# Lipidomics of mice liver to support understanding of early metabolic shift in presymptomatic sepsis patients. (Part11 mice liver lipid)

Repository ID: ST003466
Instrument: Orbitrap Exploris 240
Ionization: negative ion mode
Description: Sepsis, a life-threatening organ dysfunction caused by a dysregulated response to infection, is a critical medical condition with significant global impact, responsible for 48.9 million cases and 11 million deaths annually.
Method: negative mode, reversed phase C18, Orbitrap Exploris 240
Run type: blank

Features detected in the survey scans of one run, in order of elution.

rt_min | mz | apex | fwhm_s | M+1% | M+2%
11.60 | 848.746 | 2.6e4 | 5 | - | -
11.62 | 650.798 | 3.9e4 | 10 | - | -
11.62 | 587.836 | 3.2e4 | 4 | - | -
11.62 | 526.849 | 3.1e4 | 17 | - | -
11.62 | 320.875 | 3.0e4 | 73 | - | -
11.62 | 625.801 | 2.6e4 | 3 | - | -
11.63 | 362.941 | 3.5e4 | 7 | - | -
11.63 | 374.846 | 3.3e4 | 11 | - | -
11.63 | 728.812 | 3.0e4 | 31 | - | -
11.64 | 826.752 | 2.4e4 | 5 | - | -
11.65 | 326.904 | 2.6e4 | 44 | - | -
11.66 | 512.166 | 5.5e4 | 5 | - | -
11.66 | 429.876 | 5.4e4 | 2 | - | -
11.66 | 299.919 | 5.2e4 | 8 | - | -
11.66 | 231.871 | 4.7e4 | 5 | - | -
11.66 | 381.859 | 4.7e4 | 6 | - | -
11.66 | 246.965 | 4.7e4 | 3 | - | -
11.66 | 219.862 | 4.4e4 | 5 | - | -
11.66 | 418.071 | 4.1e4 | 15 | - | -
11.66 | 447.849 | 3.1e4 | 4 | - | -
11.66 | 439.888 | 3.1e4 | 6 | - | -
11.66 | 273.827 | 2.9e4 | 11 | - | -
11.68 | 309.860 | 2.7e4 | 12 | - | -
11.70 | 336.931 | 3.1e4 | 20 | - | -
11.74 | 339.916 | 4.4e4 | 20 | - | -
11.75 | 284.925 | 2.9e4 | 5 | - | -
11.75 | 344.885 | 2.6e4 | 20 | - | -
11.75 | 702.750 | 2.5e4 | 7 | - | -
11.75 | 385.879 | 2.5e4 | 13 | - | -
11.76 | 324.882 | 2.8e4 | 25 | - | -
11.76 | 495.845 | 2.6e4 | 25 | - | -
11.76 | 593.853 | 2.6e4 | 8 | - | -
11.76 | 692.780 | 2.5e4 | 25 | - | -
11.76 | 206.979 | 2.5e4 | 22 | - | -
11.77 | 424.844 | 2.6e4 | 6 | - | -
11.77 | 306.909 | 2.4e4 | 14 | - | -
11.77 | 310.906 | 2.4e4 | 4 | - | -
11.79 | 718.784 | 3.8e4 | 5 | - | -
11.81 | 588.820 | 4.0e4 | 50 | - | -
11.81 | 571.851 | 2.8e4 | 18 | - | -
11.83 | 250.980 | 2.5e4 | 5 | - | -
11.84 | 842.735 | 2.9e4 | 9 | - | -
11.85 | 391.887 | 2.5e4 | 7 | - | -
11.86 | 501.858 | 3.3e4 | 13 | - | -
11.86 | 258.952 | 2.4e4 | 36 | - | -
11.87 | 774.744 | 3.0e4 | 19 | - | -
11.88 | 410.898 | 3.9e4 | 16 | - | -
11.88 | 362.940 | 3.5e4 | 11 | - | -
11.89 | 310.859 | 2.5e4 | 13 | - | -
11.90 | 904.766 | 2.6e4 | 13 | - | -
11.91 | 260.983 | 3.0e4 | 16 | - | -
11.91 | 706.760 | 2.9e4 | 17 | - | -
11.91 | 598.854 | 2.5e4 | 46 | - | -
11.92 | 557.816 | 3.7e4 | 42 | - | -
11.94 | 362.935 | 4.1e4 | 22 | - | -
11.94 | 388.874 | 3.4e4 | 17 | - | -
11.94 | 608.812 | 2.5e4 | 3 | - | -
11.95 | 241.946 | 3.3e4 | 8 | - | -
11.95 | 684.827 | 3.0e4 | 5 | - | -
11.95 | 482.869 | 2.7e4 | 17 | - | -
11.95 | 429.877 | 2.7e4 | 13 | - | -
11.95 | 222.028 | 2.7e4 | 31 | - | -
11.95 | 842.794 | 2.4e4 | 7 | - | -
11.96 | 297.003 | 2.6e4 | 17 | - | -
11.96 | 640.837 | 2.6e4 | 13 | - | -
11.97 | 560.819 | 5.8e4 | 60 | - | -
11.97 | 640.772 | 3.1e4 | 10 | - | -
11.97 | 509.879 | 2.8e4 | 9 | - | -
11.97 | 384.935 | 2.5e4 | 15 | - | -
11.98 | 535.289 | 2.5e4 | 5 | - | -
11.99 | 299.866 | 5.8e4 | 106 | - | -
11.99 | 336.931 | 2.9e4 | 30 | - | -
11.99 | 503.140 | 2.5e4 | 7 | - | -
12.00 | 489.828 | 5.7e4 | 4 | - | -
12.00 | 616.839 | 3.3e4 | 44 | - | -
12.00 | 232.764 | 3.1e4 | 39 | - | -
12.01 | 441.892 | 3.7e4 | 7 | - | -
12.01 | 758.765 | 3.6e4 | 24 | - | -
12.02 | 692.777 | 2.5e4 | 5 | - | -
12.03 | 790.783 | 3.4e4 | 28 | - | -
12.03 | 214.783 | 3.3e4 | 81 | - | -
12.06 | 848.747 | 2.5e4 | 14 | - | -
12.07 | 297.003 | 2.9e4 | 8 | - | -
12.07 | 469.869 | 2.7e4 | 11 | - | -
12.08 | 424.843 | 3.9e4 | 21 | - | -
12.08 | 562.817 | 2.9e4 | 24 | - | -
12.08 | 608.331 | 2.8e4 | 34 | - | -
12.08 | 366.911 | 2.5e4 | 15 | - | -
12.10 | 352.854 | 3.0e4 | 11 | - | -
12.10 | 225.798 | 2.5e4 | 11 | - | -
12.10 | 476.851 | 2.4e4 | 4 | - | -
12.11 | 504.804 | 4.0e4 | 19 | - | -
12.11 | 728.812 | 3.2e4 | 70 | - | -
12.11 | 414.882 | 2.8e4 | 10 | - | -
12.11 | 311.875 | 2.6e4 | 42 | - | -
12.12 | 274.960 | 3.5e4 | 30 | - | -
12.12 | 716.776 | 3.4e4 | 13 | - | -
12.12 | 328.904 | 3.1e4 | 7 | - | -
12.12 | 543.225 | 2.5e4 | 10 | - | -
12.12 | 625.803 | 2.4e4 | 13 | - | -
12.13 | 272.959 | 3.5e4 | 19 | - | -
12.13 | 206.855 | 3.3e4 | 25 | - | -
12.13 | 583.824 | 2.6e4 | 9 | - | -
12.13 | 651.809 | 2.5e4 | 7 | - | -
12.13 | 231.871 | 2.5e4 | 21 | - | -
12.15 | 452.863 | 4.1e4 | 66 | - | -
12.15 | 619.786 | 3.4e4 | 5 | - | -
12.15 | 326.904 | 3.1e4 | 11 | - | -
12.15 | 526.849 | 3.1e4 | 9 | - | -
12.15 | 318.852 | 2.5e4 | 13 | - | -
12.17 | 758.766 | 3.3e4 | 11 | - | -
12.18 | 269.933 | 3.0e4 | 32 | - | -
12.18 | 690.778 | 2.5e4 | 31 | - | -
12.19 | 458.861 | 4.2e4 | 56 | - | -
12.20 | 644.787 | 4.8e4 | 29 | - | -
12.20 | 535.289 | 2.5e4 | 23 | - | -
12.20 | 630.805 | 2.5e4 | 36 | - | -
12.21 | 544.840 | 3.6e4 | 19 | - | -
12.21 | 333.895 | 2.5e4 | 4 | - | -
12.22 | 564.829 | 3.8e4 | 82 | - | -
12.22 | 460.104 | 2.6e4 | 18 | - | -
12.22 | 322.845 | 2.5e4 | 25 | - | -
12.23 | 216.780 | 3.3e4 | 58 | - | -
12.23 | 496.103 | 3.0e4 | 24 | - | -
12.23 | 684.827 | 3.0e4 | 21 | - | -
12.23 | 243.955 | 2.9e4 | 14 | - | -
12.23 | 608.331 | 2.7e4 | 8 | - | -
12.23 | 393.171 | 2.4e4 | 17 | - | -
12.24 | 690.843 | 3.3e4 | 64 | - | -
12.24 | 830.761 | 2.6e4 | 11 | - | -
12.26 | 612.828 | 2.9e4 | 9 | - | -
12.26 | 374.907 | 2.5e4 | 19 | - | -
12.29 | 650.802 | 3.6e4 | 38 | - | -
12.29 | 774.749 | 3.3e4 | 9 | - | -
12.29 | 718.785 | 3.1e4 | 11 | - | -
12.29 | 541.840 | 3.0e4 | 6 | - | -
12.29 | 526.849 | 2.8e4 | 18 | - | -
12.31 | 374.846 | 3.0e4 | 5 | - | -
12.31 | 593.853 | 2.6e4 | 18 | - | -
12.31 | 299.919 | 2.5e4 | 29 | - | -
12.32 | 655.824 | 3.3e4 | 8 | - | -
12.32 | 842.734 | 3.1e4 | 21 | - | -
12.34 | 306.909 | 2.7e4 | 11 | - | -
12.35 | 520.832 | 3.6e4 | 15 | - | -
12.35 | 634.762 | 2.4e4 | 11 | - | -
12.37 | 362.940 | 3.7e4 | 13 | - | -
12.37 | 271.921 | 3.3e4 | 5 | - | -
12.37 | 244.849 | 2.5e4 | 50 | - | -
12.39 | 780.760 | 3.7e4 | 5 | - | -
12.39 | 260.983 | 2.4e4 | 15 | - | -
12.40 | 582.818 | 4.7e4 | 35 | - | -
12.40 | 565.281 | 3.8e4 | 29 | - | -
12.40 | 211.949 | 3.2e4 | 51 | - | -
12.40 | 790.783 | 3.1e4 | 29 | - | -
12.40 | 460.857 | 2.4e4 | 6 | - | -
12.41 | 608.331 | 3.1e4 | 11 | - | -
12.41 | 371.901 | 2.8e4 | 17 | - | -
12.41 | 206.979 | 2.6e4 | 21 | - | -
12.41 | 344.885 | 2.5e4 | 19 | - | -
12.42 | 618.782 | 2.5e4 | 10 | - | -
12.43 | 758.765 | 2.5e4 | 9 | - | -
12.43 | 482.869 | 2.4e4 | 5 | - | -
12.46 | 232.764 | 2.7e4 | 40 | - | -
12.47 | 656.810 | 3.6e4 | 10 | - | -
12.48 | 557.815 | 3.7e4 | 32 | - | -
12.48 | 240.929 | 2.6e4 | 11 | - | -
12.48 | 401.882 | 2.5e4 | 23 | - | -
12.48 | 447.850 | 2.4e4 | 17 | - | -
12.49 | 362.935 | 4.0e4 | 18 | - | -
12.49 | 433.871 | 3.6e4 | 25 | - | -
12.49 | 358.860 | 3.1e4 | 30 | - | -
12.49 | 329.085 | 3.1e4 | 29 | - | -
12.49 | 320.875 | 2.8e4 | 14 | - | -
12.50 | 702.810 | 3.9e4 | 14 | - | -
12.50 | 628.872 | 2.4e4 | 7 | - | -
12.51 | 774.746 | 3.2e4 | 24 | - | -
12.51 | 598.854 | 3.0e4 | 28 | - | -
12.51 | 541.840 | 2.4e4 | 11 | - | -
12.52 | 200.859 | 3.9e4 | 5 | - | -
12.52 | 848.747 | 3.1e4 | 19 | - | -
12.52 | 352.854 | 2.7e4 | 12 | - | -
12.53 | 306.858 | 3.3e4 | 31 | - | -
12.53 | 544.840 | 2.5e4 | 5 | - | -
12.54 | 482.869 | 3.2e4 | 21 | - | -
12.54 | 336.930 | 2.9e4 | 10 | - | -
12.54 | 452.845 | 2.6e4 | 33 | - | -
12.55 | 225.002 | 2.8e4 | 8 | - | -
12.55 | 842.731 | 2.6e4 | 5 | - | -
12.56 | 718.787 | 3.7e4 | 12 | - | -
12.56 | 504.804 | 2.9e4 | 13 | - | -
12.56 | 217.850 | 2.7e4 | 55 | - | -
12.58 | 684.826 | 2.6e4 | 6 | - | -
12.59 | 535.289 | 2.6e4 | 10 | - | -
12.60 | 429.877 | 2.5e4 | 21 | - | -
12.61 | 232.922 | 2.7e4 | 58 | - | -
12.63 | 227.796 | 3.8e4 | 5 | - | -
12.63 | 349.944 | 3.6e4 | 8 | - | -
12.63 | 396.891 | 3.2e4 | 12 | - | -
12.64 | 616.224 | 3.1e4 | 12 | - | -
12.64 | 568.832 | 2.9e4 | 46 | - | -
12.65 | 702.748 | 3.5e4 | 7 | - | -
12.65 | 562.818 | 3.5e4 | 52 | - | -
12.65 | 436.816 | 3.2e4 | 72 | - | -
12.65 | 842.795 | 3.0e4 | 22 | - | -
12.65 | 515.837 | 2.5e4 | 6 | - | -
12.66 | 684.826 | 3.0e4 | 3 | - | -
12.68 | 518.833 | 3.9e4 | 33 | - | -
12.68 | 764.782 | 3.8e4 | 11 | - | -
12.68 | 418.071 | 3.0e4 | 11 | - | -
12.68 | 351.941 | 2.6e4 | 3 | - | -
12.68 | 630.806 | 2.5e4 | 5 | - | -
12.68 | 593.853 | 2.4e4 | 9 | - | -
12.69 | 509.879 | 2.5e4 | 4 | - | -
12.70 | 628.872 | 2.6e4 | 11 | - | -
12.71 | 362.935 | 3.7e4 | 9 | - | -
12.72 | 656.809 | 3.3e4 | 21 | - | -
12.72 | 634.761 | 2.6e4 | 12 | - | -
12.73 | 317.892 | 2.8e4 | 42 | - | -
12.73 | 306.909 | 2.7e4 | 18 | - | -
12.74 | 619.786 | 3.2e4 | 29 | - | -
12.78 | 239.903 | 5.0e4 | 13 | - | -
12.78 | 313.968 | 4.5e4 | 18 | - | -
12.78 | 590.833 | 3.6e4 | 9 | - | -
12.78 | 227.894 | 3.3e4 | 15 | - | -
12.78 | 625.803 | 3.2e4 | 5 | - | -
12.78 | 416.074 | 3.1e4 | 9 | - | -
12.78 | 231.871 | 2.8e4 | 4 | - | -
12.78 | 299.919 | 2.7e4 | 5 | - | -
12.78 | 244.849 | 2.6e4 | 25 | - | -
12.79 | 587.836 | 2.9e4 | 11 | - | -
12.79 | 212.946 | 2.9e4 | 59 | - | -
12.79 | 501.859 | 2.7e4 | 14 | - | -
12.79 | 842.796 | 2.5e4 | 13 | - | -
12.80 | 328.881 | 3.5e4 | 31 | - | -
12.80 | 220.845 | 3.2e4 | 38 | - | -
12.80 | 414.881 | 2.8e4 | 9 | - | -
12.80 | 684.827 | 2.5e4 | 18 | - | -
12.81 | 366.911 | 3.2e4 | 23 | - | -
12.81 | 436.816 | 2.8e4 | 17 | - | -
12.81 | 336.931 | 2.5e4 | 8 | - | -
12.82 | 758.765 | 3.5e4 | 25 | - | -
12.82 | 410.899 | 3.2e4 | 27 | - | -
12.82 | 311.875 | 2.7e4 | 15 | - | -
12.83 | 300.003 | 2.6e4 | 16 | - | -
12.83 | 420.841 | 2.6e4 | 7 | - | -
12.83 | 333.895 | 2.5e4 | 20 | - | -
12.83 | 706.758 | 2.5e4 | 17 | - | -
12.84 | 842.734 | 3.4e4 | 13 | - | -
12.84 | 203.978 | 3.3e4 | 27 | - | -
12.84 | 716.777 | 3.0e4 | 14 | - | -
12.89 | 219.892 | 5.5e4 | 32 | - | -
12.89 | 225.798 | 4.2e4 | 31 | - | -
12.89 | 271.921 | 3.8e4 | 11 | - | -
12.89 | 630.806 | 3.4e4 | 26 | - | -
12.89 | 310.906 | 3.2e4 | 19 | - | -
12.89 | 625.803 | 3.1e4 | 4 | - | -
12.89 | 488.819 | 3.0e4 | 19 | - | -
12.89 | 306.909 | 3.0e4 | 9 | - | -
12.89 | 526.849 | 2.9e4 | 30 | - | -
12.89 | 848.748 | 2.8e4 | 13 | - | -
12.89 | 784.766 | 2.8e4 | 10 | - | -
12.89 | 225.002 | 2.7e4 | 11 | - | -
12.89 | 416.074 | 2.6e4 | 6 | - | -
12.90 | 780.761 | 3.4e4 | 36 | - | -
12.90 | 504.804 | 3.2e4 | 12 | - | -
12.90 | 322.845 | 2.5e4 | 28 | - | -
12.91 | 790.782 | 3.6e4 | 13 | - | -
12.91 | 362.934 | 3.3e4 | 8 | - | -
12.91 | 690.777 | 3.0e4 | 38 | - | -
12.91 | 774.748 | 2.7e4 | 7 | - | -
12.91 | 418.072 | 2.6e4 | 7 | - | -
12.92 | 269.933 | 2.6e4 | 21 | - | -
12.93 | 612.827 | 2.9e4 | 15 | - | -
12.93 | 388.875 | 2.6e4 | 13 | - | -
12.93 | 517.112 | 2.5e4 | 6 | - | -
12.96 | 231.871 | 2.6e4 | 5 | - | -
12.96 | 634.762 | 2.5e4 | 3 | - | -
12.99 | 374.846 | 2.4e4 | 22 | - | -
13.01 | 432.857 | 3.4e4 | 27 | - | -
13.01 | 344.884 | 3.3e4 | 34 | - | -
13.01 | 728.811 | 3.0e4 | 3 | - | -
13.01 | 640.838 | 2.8e4 | 15 | - | -
13.05 | 227.795 | 2.5e4 | 14 | - | -
13.08 | 309.174 | 3.5e4 | 24 | - | -
13.08 | 217.850 | 2.5e4 | 3 | - | -
13.10 | 517.112 | 4.9e4 | 24 | - | -
13.11 | 320.875 | 3.5e4 | 40 | - | -
13.11 | 322.873 | 3.0e4 | 11 | - | -
13.11 | 246.852 | 2.7e4 | 9 | - | -
13.12 | 238.871 | 5.1e4 | 10 | - | -
13.12 | 495.244 | 4.2e4 | 28 | - | -
13.12 | 496.103 | 4.0e4 | 18 | - | -
13.12 | 460.104 | 4.0e4 | 28 | - | -
13.13 | 493.112 | 3.3e4 | 19 | - | -
13.13 | 590.833 | 3.1e4 | 5 | - | -
13.13 | 212.946 | 3.0e4 | 14 | - | -
13.13 | 301.863 | 2.7e4 | 8 | - | -
13.13 | 300.013 | 2.5e4 | 5 | - | -
13.13 | 525.143 | 2.5e4 | 8 | - | -
13.14 | 257.955 | 2.7e4 | 33 | - | -
13.14 | 211.949 | 2.7e4 | 13 | - | -
13.15 | 340.203 | 4.4e4 | 12 | - | -
13.15 | 506.219 | 4.0e4 | 22 | - | -
13.15 | 346.882 | 3.4e4 | 18 | - | -
13.15 | 360.857 | 3.1e4 | 7 | - | -
13.15 | 407.187 | 3.0e4 | 5 | - | -
13.16 | 347.020 | 3.3e4 | 13 | - | -
13.16 | 410.935 | 2.8e4 | 5 | - | -
13.16 | 556.806 | 2.5e4 | 11 | - | -
13.16 | 656.811 | 2.5e4 | 6 | - | -
13.17 | 1099.272 | 5.3e4 | 4 | 107 | -
13.17 | 418.071 | 4.1e4 | 30 | - | -
13.17 | 1180.127 | 3.8e4 | 4 | - | -
13.17 | 222.028 | 3.5e4 | 26 | - | -
13.17 | 786.775 | 3.1e4 | 4 | - | -
13.17 | 310.905 | 2.8e4 | 10 | - | -
13.18 | 574.177 | 3.1e4 | 13 | - | -
13.18 | 271.921 | 3.0e4 | 20 | - | -
13.18 | 355.158 | 2.6e4 | 5 | - | -
13.19 | 512.166 | 5.4e4 | 9 | - | -
13.19 | 515.115 | 5.1e4 | 19 | - | -
13.19 | 389.891 | 4.7e4 | 34 | - | -
13.19 | 469.870 | 3.1e4 | 20 | - | -
13.19 | 606.195 | 2.5e4 | 9 | - | -
13.20 | 465.247 | 5.3e4 | 24 | - | -
13.20 | 416.074 | 4.8e4 | 24 | - | -
13.20 | 297.004 | 2.8e4 | 20 | - | -
13.20 | 272.959 | 2.5e4 | 7 | - | -
13.22 | 507.293 | 4.7e4 | 28 | - | -
13.22 | 588.826 | 3.8e4 | 5 | - | -
13.24 | 525.866 | 4.0e4 | 68 | - | -
13.24 | 495.108 | 3.7e4 | 13 | - | -
13.24 | 244.888 | 3.5e4 | 8 | - | -
13.24 | 505.137 | 3.0e4 | 14 | - | -
13.24 | 526.849 | 2.6e4 | 4 | - | -
13.25 | 216.846 | 5.5e4 | 32 | - | -
13.25 | 293.179 | 3.5e4 | 47 | - | -
13.25 | 323.909 | 3.3e4 | 3 | - | -
13.25 | 624.795 | 3.2e4 | 5 | - | -
13.25 | 446.102 | 2.7e4 | 14 | - | -
13.25 | 401.925 | 2.5e4 | 9 | - | -
13.25 | 366.911 | 2.5e4 | 6 | - | -
13.26 | 438.874 | 3.9e4 | 6 | - | -
13.26 | 679.368 | 3.5e4 | 9 | - | -
13.26 | 468.896 | 3.4e4 | 3 | - | -
13.26 | 243.955 | 3.1e4 | 22 | - | -
13.27 | 402.885 | 4.3e4 | 14 | - | -
13.27 | 296.891 | 3.1e4 | 8 | - | -
13.27 | 620.305 | 2.5e4 | 11 | - | -
13.28 | 593.122 | 4.6e4 | 18 | - | -
13.28 | 274.960 | 4.5e4 | 16 | - | -
13.28 | 444.106 | 3.7e4 | 26 | - | -
13.29 | 305.215 | 3.6e4 | 5 | - | -
13.29 | 579.334 | 3.2e4 | 14 | - | -
13.29 | 328.880 | 2.7e4 | 7 | - | -
13.29 | 346.882 | 2.6e4 | 3 | - | -
13.30 | 609.330 | 4.4e4 | 33 | - | -
13.30 | 391.031 | 4.0e4 | 47 | - | -
13.30 | 216.780 | 2.7e4 | 7 | - | -
13.30 | 452.863 | 2.6e4 | 12 | - | -
13.30 | 280.905 | 2.6e4 | 7 | - | -
13.31 | 656.813 | 4.5e4 | 9 | - | -
13.31 | 340.203 | 3.3e4 | 12 | - | -
13.31 | 488.819 | 3.1e4 | 8 | - | -
13.31 | 509.236 | 2.9e4 | 12 | - | -
13.32 | 728.813 | 4.5e4 | 8 | - | -
13.32 | 618.221 | 4.2e4 | 40 | - | -
13.32 | 561.229 | 3.9e4 | 21 | - | -
13.32 | 537.857 | 3.4e4 | 9 | - | -
13.34 | 599.528 | 5.7e4 | 19 | - | -
13.34 | 449.312 | 4.6e4 | 32 | - | -
13.34 | 248.849 | 3.3e4 | 19 | - | -
13.35 | 696.793 | 4.5e4 | 10 | - | -
13.35 | 311.934 | 3.1e4 | 7 | - | -
13.35 | 691.536 | 2.6e4 | 5 | - | -
13.36 | 272.959 | 2.8e4 | 5 | - | -
13.36 | 582.815 | 2.5e4 | 3 | - | -
13.37 | 234.912 | 5.2e4 | 57 | - | -
13.37 | 456.862 | 4.5e4 | 17 | - | -
13.37 | 677.544 | 4.4e4 | 7 | - | -
13.37 | 696.860 | 3.2e4 | 11 | - | -
13.37 | 617.226 | 3.1e4 | 9 | - | -
13.37 | 374.846 | 3.1e4 | 11 | - | -
13.38 | 378.275 | 4.7e4 | 25 | - | -
13.38 | 317.892 | 4.4e4 | 95 | - | -
13.38 | 365.884 | 3.5e4 | 6 | - | -
13.38 | 384.862 | 2.9e4 | 7 | - | -
13.38 | 478.922 | 2.7e4 | 5 | - | -
13.38 | 203.060 | 2.7e4 | 13 | - | -
13.38 | 347.020 | 2.5e4 | 8 | - | -
13.38 | 205.988 | 2.4e4 | 5 | - | -
13.40 | 394.892 | 5.4e4 | 160 | - | -
13.40 | 379.921 | 3.4e4 | 7 | - | -
13.40 | 560.818 | 3.0e4 | 9 | - | -
13.40 | 624.795 | 2.9e4 | 4 | - | -
13.40 | 692.780 | 2.8e4 | 11 | - | -
13.40 | 526.851 | 2.5e4 | 5 | - | -
13.41 | 622.534 | 4.8e4 | 18 | - | -
13.41 | 690.843 | 3.2e4 | 5 | - | -
13.41 | 208.936 | 2.9e4 | 26 | - | -
